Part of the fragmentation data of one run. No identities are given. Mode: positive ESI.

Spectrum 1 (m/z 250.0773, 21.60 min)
MZ 236.0617 ab 100; MZ 250.0785 ab 49; MZ 220.0794 ab 20; MZ 171.1043 ab 11; MZ 219.0714 ab 8; MZ 171.0912 ab 6; MZ 235.0666 ab 6; MZ 84.0450 ab 5; MZ 185.1075 ab 5; MZ 170.0967 ab 4

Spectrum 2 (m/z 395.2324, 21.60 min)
MZ 377.2631 ab 100; MZ 395.2333 ab 56; MZ 378.2659 ab 21; MZ 376.2603 ab 17; MZ 302.1867 ab 2

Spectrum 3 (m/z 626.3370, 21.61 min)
MZ 251.0852 ab 100; MZ 376.2600 ab 87; MZ 377.2629 ab 13; MZ 252.0866 ab 12; MZ 372.1705 ab 8; MZ 236.0615 ab 8; MZ 250.0776 ab 7; MZ 174.0913 ab 4; MZ 302.1870 ab 3; MZ 170.0965 ab 3

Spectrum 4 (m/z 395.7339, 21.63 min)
MZ 395.7350 ab 100; MZ 378.2660 ab 66; MZ 377.2632 ab 19; MZ 302.1868 ab 8; MZ 379.2695 ab 6; MZ 303.1901 ab 2; MZ 376.2619 ab 2

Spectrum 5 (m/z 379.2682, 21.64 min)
MZ 379.2688 ab 100; MZ 304.1927 ab 58; MZ 295.1914 ab 34; MZ 303.1899 ab 25; MZ 57.0707 ab 23; MZ 294.2098 ab 13; MZ 210.1322 ab 12; MZ 171.1045 ab 12; MZ 360.2552 ab 11; MZ 305.1956 ab 10

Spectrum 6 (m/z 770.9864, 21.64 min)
MZ 395.2334 ab 100; MZ 377.2632 ab 59; MZ 395.7349 ab 47; MZ 378.2661 ab 36; MZ 376.2601 ab 33; MZ 396.2359 ab 11; MZ 404.2386 ab 8; MZ 404.7398 ab 3; MZ 379.2692 ab 3

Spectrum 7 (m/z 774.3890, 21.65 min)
MZ 398.2419 ab 100; MZ 376.2600 ab 29; MZ 399.2451 ab 26; MZ 399.1379 ab 19; MZ 377.2628 ab 4; MZ 400.1415 ab 2; MZ 186.0918 ab 2; MZ 400.2487 ab 2

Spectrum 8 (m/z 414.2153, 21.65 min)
MZ 414.2095 ab 100; MZ 174.0917 ab 4; MZ 395.2340 ab 3; MZ 186.0916 ab 2; MZ 170.0969 ab 2; MZ 217.1140 ab 1; MZ 215.0638 ab 1; MZ 69.0439 ab 1; MZ 171.1019 ab 1; MZ 172.0736 ab 1

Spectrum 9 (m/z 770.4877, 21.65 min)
MZ 377.2631 ab 100; MZ 376.2601 ab 90; MZ 395.2333 ab 45; MZ 395.7351 ab 17; MZ 378.2661 ab 17; MZ 396.2363 ab 3; MZ 404.2385 ab 3

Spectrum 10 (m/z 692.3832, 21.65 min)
MZ 317.1322 ab 100; MZ 376.2600 ab 79; MZ 377.2631 ab 13; MZ 318.1357 ab 10; MZ 174.0916 ab 8; MZ 171.1381 ab 6; MZ 171.1044 ab 6; MZ 170.0966 ab 4; MZ 203.0945 ab 4; MZ 234.0586 ab 3

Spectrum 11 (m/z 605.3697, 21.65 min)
MZ 230.1179 ab 100; MZ 376.2599 ab 16; MZ 215.0942 ab 13; MZ 231.1213 ab 9; MZ 88.0222 ab 5; MZ 230.2479 ab 5; MZ 174.0919 ab 4; MZ 377.2634 ab 3; MZ 186.0917 ab 3; MZ 229.1100 ab 3

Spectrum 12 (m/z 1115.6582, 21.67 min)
MZ 376.2600 ab 100; MZ 365.1536 ab 50; MZ 377.2630 ab 13; MZ 186.0916 ab 10; MZ 366.1567 ab 5; MZ 364.1460 ab 4; MZ 174.0917 ab 4; MZ 86.0971 ab 3; MZ 234.0588 ab 2

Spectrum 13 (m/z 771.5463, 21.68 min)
MZ 395.2331 ab 100; MZ 395.7346 ab 96; MZ 377.2632 ab 63; MZ 378.2659 ab 44; MZ 376.2602 ab 37; MZ 396.2357 ab 26; MZ 379.2687 ab 9; MZ 396.7365 ab 5; MZ 397.2308 ab 3; MZ 404.7394 ab 2

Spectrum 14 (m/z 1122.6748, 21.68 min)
MZ 376.2600 ab 100; MZ 372.1708 ab 48; MZ 377.2631 ab 14; MZ 186.0917 ab 10; MZ 371.1656 ab 7; MZ 174.0917 ab 3; MZ 373.1740 ab 3; MZ 92.1109 ab 3; MZ 234.0586 ab 2

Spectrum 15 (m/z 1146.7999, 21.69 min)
MZ 377.2632 ab 100; MZ 376.2602 ab 100; MZ 395.2333 ab 93; MZ 395.7348 ab 59; MZ 378.2659 ab 39; MZ 396.2359 ab 14; MZ 404.2384 ab 6; MZ 379.2688 ab 5; MZ 404.7398 ab 4; MZ 396.7373 ab 2

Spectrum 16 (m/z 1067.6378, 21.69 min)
MZ 376.2599 ab 100; MZ 317.1322 ab 56; MZ 377.2631 ab 13; MZ 318.1353 ab 6; MZ 186.0917 ab 3

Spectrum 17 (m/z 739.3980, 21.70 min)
MZ 376.2596 ab 100; MZ 365.1534 ab 82; MZ 186.0916 ab 20; MZ 364.1456 ab 8; MZ 174.0916 ab 5; MZ 234.0586 ab 3; MZ 171.1043 ab 3; MZ 252.0691 ab 3; MZ 170.0965 ab 3; MZ 319.1479 ab 3

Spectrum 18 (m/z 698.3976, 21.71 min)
MZ 323.1460 ab 100; MZ 376.2602 ab 95; MZ 377.2632 ab 15; MZ 324.1489 ab 7; MZ 174.0914 ab 7; MZ 171.1044 ab 6; MZ 170.0966 ab 6; MZ 186.0917 ab 6; MZ 302.1873 ab 4; MZ 293.1854 ab 4

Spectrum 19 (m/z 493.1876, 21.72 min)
MZ 447.1825 ab 100; MZ 429.1714 ab 55; MZ 463.1771 ab 31; MZ 376.2601 ab 23; MZ 431.1873 ab 20; MZ 448.1857 ab 16; MZ 377.2635 ab 11; MZ 430.1750 ab 10; MZ 186.0918 ab 7; MZ 464.1805 ab 6

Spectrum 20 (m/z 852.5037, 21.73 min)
MZ 376.2600 ab 100; MZ 310.1427 ab 60; MZ 325.1616 ab 56; MZ 171.1045 ab 48; MZ 92.1109 ab 36; MZ 234.0587 ab 33; MZ 430.2435 ab 26; MZ 186.0917 ab 22; MZ 174.0916 ab 22; MZ 377.2628 ab 21

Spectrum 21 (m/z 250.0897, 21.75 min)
MZ 236.0617 ab 100; MZ 220.0792 ab 16; MZ 167.9939 ab 13; MZ 171.1048 ab 11; MZ 219.0710 ab 7; MZ 185.1077 ab 6; MZ 170.0965 ab 5; MZ 235.0669 ab 5; MZ 171.0917 ab 4; MZ 84.0451 ab 4

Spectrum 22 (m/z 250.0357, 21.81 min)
MZ 236.0617 ab 100; MZ 220.0793 ab 19; MZ 167.9939 ab 13; MZ 171.1044 ab 10; MZ 219.0714 ab 7; MZ 171.0914 ab 5; MZ 235.0666 ab 5; MZ 185.1076 ab 4; MZ 250.0394 ab 4; MZ 170.0966 ab 4

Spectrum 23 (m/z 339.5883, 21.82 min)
MZ 186.0917 ab 100; MZ 170.0967 ab 57; MZ 171.1045 ab 54; MZ 174.0916 ab 40; MZ 90.0952 ab 30; MZ 323.1461 ab 18; MZ 234.0587 ab 17; MZ 166.0614 ab 15; MZ 172.0760 ab 15; MZ 157.0888 ab 12

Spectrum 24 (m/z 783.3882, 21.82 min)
MZ 376.2601 ab 100; MZ 409.1669 ab 19; MZ 186.0916 ab 17; MZ 174.0916 ab 16; MZ 408.1348 ab 14; MZ 171.1045 ab 14; MZ 377.2631 ab 10; MZ 234.0587 ab 10; MZ 170.0967 ab 8; MZ 144.0446 ab 7

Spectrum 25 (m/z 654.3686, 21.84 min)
MZ 279.1166 ab 100; MZ 376.2602 ab 84; MZ 280.1221 ab 34; MZ 377.2632 ab 9; MZ 264.0931 ab 9; MZ 172.0760 ab 3; MZ 302.1862 ab 3; MZ 186.0919 ab 2; MZ 293.1863 ab 2; MZ 171.1042 ab 2

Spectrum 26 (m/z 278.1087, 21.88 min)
MZ 264.0931 ab 100; MZ 172.0759 ab 55; MZ 157.0888 ab 40; MZ 171.1044 ab 38; MZ 186.0916 ab 25; MZ 170.0966 ab 9; MZ 187.0971 ab 5; MZ 174.0917 ab 3; MZ 278.1086 ab 3

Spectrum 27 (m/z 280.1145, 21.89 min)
MZ 264.0930 ab 100; MZ 157.0889 ab 70; MZ 172.0760 ab 60; MZ 265.0967 ab 42; MZ 171.1043 ab 26; MZ 158.0933 ab 18; MZ 173.0801 ab 15; MZ 170.0965 ab 10; MZ 172.1093 ab 10; MZ 266.0893 ab 5

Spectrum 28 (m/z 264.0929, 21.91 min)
MZ 172.0759 ab 100; MZ 157.0889 ab 53; MZ 173.0799 ab 10; MZ 158.0928 ab 5; MZ 250.0773 ab 5; MZ 156.0811 ab 3; MZ 158.0602 ab 3; MZ 189.0786 ab 2

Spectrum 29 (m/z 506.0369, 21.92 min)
MZ 130.1594 ab 100; MZ 151.9660 ab 63; MZ 233.0331 ab 42; MZ 88.0222 ab 30; MZ 202.0688 ab 19; MZ 216.0709 ab 12; MZ 203.0762 ab 9; MZ 131.1628 ab 7; MZ 235.0474 ab 7; MZ 234.0381 ab 6

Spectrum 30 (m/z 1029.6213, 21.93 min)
MZ 376.2600 ab 100; MZ 279.1162 ab 67; MZ 278.1087 ab 28; MZ 186.0916 ab 22; MZ 377.2629 ab 13; MZ 171.1044 ab 9; MZ 280.1213 ab 7; MZ 187.0959 ab 4; MZ 264.0930 ab 2

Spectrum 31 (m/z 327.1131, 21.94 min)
MZ 98.9847 ab 100; MZ 327.1136 ab 24; MZ 172.0759 ab 21; MZ 174.9924 ab 15; MZ 237.1123 ab 10; MZ 174.0918 ab 6; MZ 312.0901 ab 5; MZ 123.0807 ab 4; MZ 186.0918 ab 4; MZ 157.0890 ab 4

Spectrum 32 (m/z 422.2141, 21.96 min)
MZ 376.2601 ab 100; MZ 377.2633 ab 36; MZ 171.1046 ab 11; MZ 170.0970 ab 6; MZ 234.0582 ab 5; MZ 308.1272 ab 4; MZ 378.2648 ab 4; MZ 174.0918 ab 3; MZ 244.1649 ab 3

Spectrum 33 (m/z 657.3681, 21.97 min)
MZ 281.1127 ab 100; MZ 377.2632 ab 87; MZ 376.2600 ab 83; MZ 280.1199 ab 74; MZ 279.1165 ab 58; MZ 378.2658 ab 48; MZ 282.1157 ab 37; MZ 379.2689 ab 10; MZ 117.0915 ab 9; MZ 171.1043 ab 7

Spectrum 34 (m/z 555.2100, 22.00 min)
MZ 447.1980 ab 100; MZ 278.1086 ab 53; MZ 186.0917 ab 49; MZ 171.1045 ab 37; MZ 466.1023 ab 29; MZ 403.1479 ab 26; MZ 402.1400 ab 26; MZ 555.2106 ab 21; MZ 448.2013 ab 21; MZ 432.1738 ab 19

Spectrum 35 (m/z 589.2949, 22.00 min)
MZ 279.1166 ab 100; MZ 264.0931 ab 11; MZ 280.1196 ab 11; MZ 172.0758 ab 4; MZ 171.1046 ab 3; MZ 186.0917 ab 3; MZ 157.0889 ab 3; MZ 88.0222 ab 2

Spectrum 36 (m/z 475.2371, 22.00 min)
MZ 310.1427 ab 100; MZ 234.0587 ab 48; MZ 174.0916 ab 35; MZ 137.1037 ab 25; MZ 170.0967 ab 23; MZ 186.0917 ab 17; MZ 171.1044 ab 13; MZ 311.1456 ab 11; MZ 325.1617 ab 11; MZ 202.0865 ab 8

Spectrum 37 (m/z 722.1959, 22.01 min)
MZ 335.0674 ab 100; MZ 186.0916 ab 46; MZ 278.1086 ab 44; MZ 303.0953 ab 32; MZ 336.0729 ab 21; MZ 399.0297 ab 20; MZ 171.1045 ab 20; MZ 279.1159 ab 17; MZ 320.0440 ab 8; MZ 233.0509 ab 7

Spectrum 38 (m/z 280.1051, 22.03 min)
MZ 264.0930 ab 100; MZ 157.0889 ab 75; MZ 172.0759 ab 65; MZ 171.1045 ab 24; MZ 265.0961 ab 23; MZ 170.0967 ab 12; MZ 158.0923 ab 11; MZ 172.1075 ab 9; MZ 173.0795 ab 9; MZ 266.0879 ab 4

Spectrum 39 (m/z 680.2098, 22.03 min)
MZ 279.1165 ab 100; MZ 384.0905 ab 35; MZ 174.0916 ab 31; MZ 402.1010 ab 18; MZ 171.1044 ab 17; MZ 186.0916 ab 16; MZ 203.0943 ab 13; MZ 170.0966 ab 12; MZ 264.0929 ab 11; MZ 280.1197 ab 11

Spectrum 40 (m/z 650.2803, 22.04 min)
MZ 279.1165 ab 100; MZ 372.1709 ab 31; MZ 186.0917 ab 15; MZ 280.1197 ab 12; MZ 172.0760 ab 12; MZ 264.0932 ab 10; MZ 171.1046 ab 10; MZ 174.0918 ab 9; MZ 170.0966 ab 6; MZ 278.1087 ab 6

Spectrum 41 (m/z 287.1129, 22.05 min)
MZ 119.9941 ab 100; MZ 88.0222 ab 36; MZ 159.1045 ab 23; MZ 287.1136 ab 19; MZ 186.0917 ab 15; MZ 171.1045 ab 14; MZ 278.1088 ab 9; MZ 233.1078 ab 6; MZ 164.0966 ab 6; MZ 166.9859 ab 5

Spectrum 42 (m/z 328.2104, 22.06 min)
MZ 98.9848 ab 100; MZ 237.1125 ab 65; MZ 209.1175 ab 28; MZ 255.1230 ab 16; MZ 181.0499 ab 11; MZ 57.0708 ab 11; MZ 268.2639 ab 10; MZ 174.9924 ab 10; MZ 293.1749 ab 8; MZ 172.0760 ab 6

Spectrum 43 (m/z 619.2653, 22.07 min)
MZ 279.1163 ab 100; MZ 341.1566 ab 78; MZ 186.0916 ab 52; MZ 278.1087 ab 27; MZ 171.1044 ab 24; MZ 280.1212 ab 11; MZ 187.0950 ab 11; MZ 264.0929 ab 9; MZ 174.0915 ab 9; MZ 172.0760 ab 8

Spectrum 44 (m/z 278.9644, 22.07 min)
MZ 264.0930 ab 100; MZ 157.0888 ab 60; MZ 172.0759 ab 53; MZ 171.1044 ab 46; MZ 186.0917 ab 23; MZ 170.0967 ab 12; MZ 265.0964 ab 7; MZ 172.1074 ab 7; MZ 187.0951 ab 5; MZ 158.0926 ab 3

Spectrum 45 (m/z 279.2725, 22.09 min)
MZ 264.0930 ab 100; MZ 157.0889 ab 69; MZ 172.0759 ab 57; MZ 171.1045 ab 31; MZ 170.0966 ab 11; MZ 186.0916 ab 10; MZ 265.0958 ab 9; MZ 172.1073 ab 7; MZ 158.0925 ab 5; MZ 173.0793 ab 4

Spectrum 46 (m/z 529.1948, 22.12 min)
MZ 419.1387 ab 100; MZ 418.1351 ab 90; MZ 406.0749 ab 39; MZ 279.1151 ab 37; MZ 407.0781 ab 34; MZ 186.0917 ab 32; MZ 251.0852 ab 31; MZ 278.1087 ab 28; MZ 86.0608 ab 24; MZ 420.1399 ab 24

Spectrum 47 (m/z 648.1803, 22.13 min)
MZ 279.1165 ab 100; MZ 186.0917 ab 32; MZ 278.1087 ab 19; MZ 171.1045 ab 19; MZ 119.9941 ab 10; MZ 447.1982 ab 10; MZ 280.1203 ab 10; MZ 174.0917 ab 8; MZ 264.0931 ab 7; MZ 170.0967 ab 5

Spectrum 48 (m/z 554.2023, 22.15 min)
MZ 447.1979 ab 100; MZ 466.1020 ab 30; MZ 402.1403 ab 25; MZ 403.1482 ab 25; MZ 432.1741 ab 19; MZ 418.1591 ab 16; MZ 446.1904 ab 14; MZ 431.1670 ab 14; MZ 433.1224 ab 12; MZ 401.1324 ab 11

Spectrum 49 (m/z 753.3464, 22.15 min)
MZ 279.1165 ab 100; MZ 310.1427 ab 64; MZ 186.0917 ab 16; MZ 278.1086 ab 15; MZ 234.0587 ab 13; MZ 280.1201 ab 13; MZ 171.1044 ab 9; MZ 137.1037 ab 7; MZ 174.0918 ab 7; MZ 264.0930 ab 7

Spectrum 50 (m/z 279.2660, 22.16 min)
MZ 264.0931 ab 100; MZ 157.0889 ab 70; MZ 172.0760 ab 61; MZ 171.1045 ab 34; MZ 170.0967 ab 13; MZ 186.0917 ab 11; MZ 265.0962 ab 10; MZ 172.1074 ab 7; MZ 158.0922 ab 5; MZ 173.0794 ab 5

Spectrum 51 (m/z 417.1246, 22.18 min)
MZ 171.1046 ab 100; MZ 278.1088 ab 90; MZ 186.0918 ab 82; MZ 172.1080 ab 13; MZ 279.1123 ab 12; MZ 187.0952 ab 10; MZ 170.0969 ab 5; MZ 280.1060 ab 2

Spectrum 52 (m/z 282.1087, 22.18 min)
MZ 266.0887 ab 100; MZ 157.0889 ab 79; MZ 172.0760 ab 77; MZ 171.1044 ab 24; MZ 267.0920 ab 22; MZ 158.0924 ab 21; MZ 173.0795 ab 20; MZ 170.0967 ab 13; MZ 172.1075 ab 11; MZ 159.0958 ab 11

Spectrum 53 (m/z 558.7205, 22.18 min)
MZ 279.1166 ab 100; MZ 280.1196 ab 83; MZ 281.1123 ab 18; MZ 264.0929 ab 7; MZ 265.0961 ab 7; MZ 157.0888 ab 4; MZ 171.1042 ab 4; MZ 172.0760 ab 4; MZ 173.0797 ab 2

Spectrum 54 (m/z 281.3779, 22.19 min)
MZ 266.0889 ab 100; MZ 157.0889 ab 71; MZ 172.0760 ab 60; MZ 171.1045 ab 20; MZ 158.0925 ab 12; MZ 173.0796 ab 11; MZ 267.0924 ab 11; MZ 170.0967 ab 11; MZ 172.1075 ab 9; MZ 159.0956 ab 9

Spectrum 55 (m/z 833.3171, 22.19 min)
MZ 279.1165 ab 100; MZ 278.1088 ab 14; MZ 186.0917 ab 11; MZ 280.1199 ab 8; MZ 555.2106 ab 8; MZ 264.0931 ab 7; MZ 171.1045 ab 6; MZ 447.1982 ab 5; MZ 172.0760 ab 4

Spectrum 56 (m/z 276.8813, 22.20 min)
MZ 186.0910 ab 100; MZ 171.1041 ab 61; MZ 144.0809 ab 21; MZ 170.0964 ab 19

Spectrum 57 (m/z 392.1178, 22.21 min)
MZ 376.2603 ab 100; MZ 392.1168 ab 37; MZ 203.0945 ab 29; MZ 174.0917 ab 25; MZ 171.1046 ab 14; MZ 279.1164 ab 10; MZ 210.0917 ab 10; MZ 314.1420 ab 10; MZ 160.0760 ab 8; MZ 377.0941 ab 7

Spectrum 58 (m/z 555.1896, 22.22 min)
MZ 278.1087 ab 100; MZ 171.1045 ab 89; MZ 186.0917 ab 78; MZ 447.1982 ab 56; MZ 466.1024 ab 17; MZ 403.1475 ab 16; MZ 402.1403 ab 15; MZ 432.1742 ab 10; MZ 448.2014 ab 10; MZ 418.1601 ab 8

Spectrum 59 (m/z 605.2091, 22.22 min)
MZ 186.0916 ab 100; MZ 278.1086 ab 60; MZ 279.1160 ab 56; MZ 171.1045 ab 45; MZ 559.2058 ab 15; MZ 187.0950 ab 15; MZ 190.0867 ab 10; MZ 280.1221 ab 9; MZ 172.0761 ab 8; MZ 170.0961 ab 7

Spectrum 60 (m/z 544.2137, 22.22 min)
MZ 279.1165 ab 100; MZ 280.1201 ab 19; MZ 186.0917 ab 15; MZ 278.1088 ab 11; MZ 264.0929 ab 10; MZ 171.1045 ab 8; MZ 172.0760 ab 6; MZ 281.1126 ab 3; MZ 187.0952 ab 3; MZ 157.0888 ab 2

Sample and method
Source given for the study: environmental samples
Sample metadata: method: amino acid targeted analysis; material: fracking fluid
Data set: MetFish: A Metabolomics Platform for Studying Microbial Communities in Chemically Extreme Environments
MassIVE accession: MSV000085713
